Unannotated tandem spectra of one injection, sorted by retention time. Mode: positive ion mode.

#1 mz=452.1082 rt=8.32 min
Top: 371.1672
High: 289.1529 321.1341 413.2642
Mid: 177.0111 177.0217 179.0282 180.0215 183.0449 191.0325 191.0407 205.1656 207.1109 211.1872 236.1217 247.0307 291.1447 307.1870 345.0459 355.1470 369.0935 371.1512 373.1204 373.1394 373.1600 400.1954 410.1361 414.2722

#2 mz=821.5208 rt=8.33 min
Top: 802.5651
High: 803.5679
Mid: 804.5789
Low: 502.3654 518.3540

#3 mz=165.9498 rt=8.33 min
Top: 150.0585

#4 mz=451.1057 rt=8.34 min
Top: 371.1629
High: 191.0358 371.1001
Mid: 175.0044 175.0309 187.0247 189.0158 189.0397 192.0413 205.0565 210.1906 289.1446 293.2085 312.0052 327.1890 368.1112 369.0989 369.1133 369.1462 377.0907 410.1452 412.1370 413.2619
Low: 282.0457 320.3017 324.9838 392.2630 433.2249

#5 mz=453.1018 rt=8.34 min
Top: 357.1507 371.1658 413.2610
High: 263.1633 280.1729 414.2673
Mid: 191.0391 218.0506 265.2222 285.2486 292.1613 311.0136 341.1900 352.1198 352.3605 353.1611 355.1540 371.1110 371.1493 372.1583 392.3608 407.2513 413.2900 438.4233

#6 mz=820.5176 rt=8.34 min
Top: 802.5639
High: 803.5671
Mid: 804.5707
Low: 520.3641

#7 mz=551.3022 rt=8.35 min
Top: 468.1793 551.2942
High: 166.0802 166.0875 193.1196 213.1403 248.0797 253.0888 282.2943 313.1768 325.3468 393.1900 415.8475 422.2633 441.2770 459.1267 470.1702 511.2919 515.2815 537.5970 539.3833

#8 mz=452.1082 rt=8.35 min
Top: 371.1606 413.2759
High: 191.0365
Mid: 177.0278 189.0331 209.0764 246.0931 259.1171 289.1489 289.1587 290.1496 293.1464 301.1451 307.1870 329.1723 333.1425 335.2160 352.2433 357.1526 369.1680 370.1519 371.0110 371.1139 371.1772 372.1631 373.1220 413.2521 438.2384

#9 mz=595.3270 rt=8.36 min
Top: 311.2860 357.1460 373.1338 389.0522
High: 161.0930 169.1038 201.1347 259.1488 267.1817 283.2716 286.9174 292.9370 311.2977 319.2353 339.1776 343.1346 389.2447 406.9792 423.2365 428.2356 475.0724 489.2627 491.1227 511.2396 537.5664 557.2765 576.4619 579.5883

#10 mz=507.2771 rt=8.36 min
Top: 426.1358
High: 383.1236 424.1373 424.1524 425.1594 427.1965
Mid: 232.0812 250.2587 303.1247 371.1172 371.1387 384.1276 385.1154 390.8145 425.1267 425.1444 426.1537 427.1535 427.2101 428.1303 428.1459 429.0613 465.0246 467.3155 468.4361

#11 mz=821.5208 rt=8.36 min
Top: 802.5645
High: 803.5682
Low: 502.3597 518.3517 519.3542 520.3740 804.5521 804.5770

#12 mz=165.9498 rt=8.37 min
Top: 165.9820
Low: 165.0696 165.0897 165.1257 165.1366 165.1624 166.0434 166.0611 166.0887 166.1072 166.1252

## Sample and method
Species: Zostera marina
Extract: leaf surface, isopropanol dipping
Material: leaf
Method: UPLC-QTOF DDA MS/MS, 1 uL injection
Title: Zostera 171106 CDWpeak 150-1200mz
Keywords: seagrass
MassIVE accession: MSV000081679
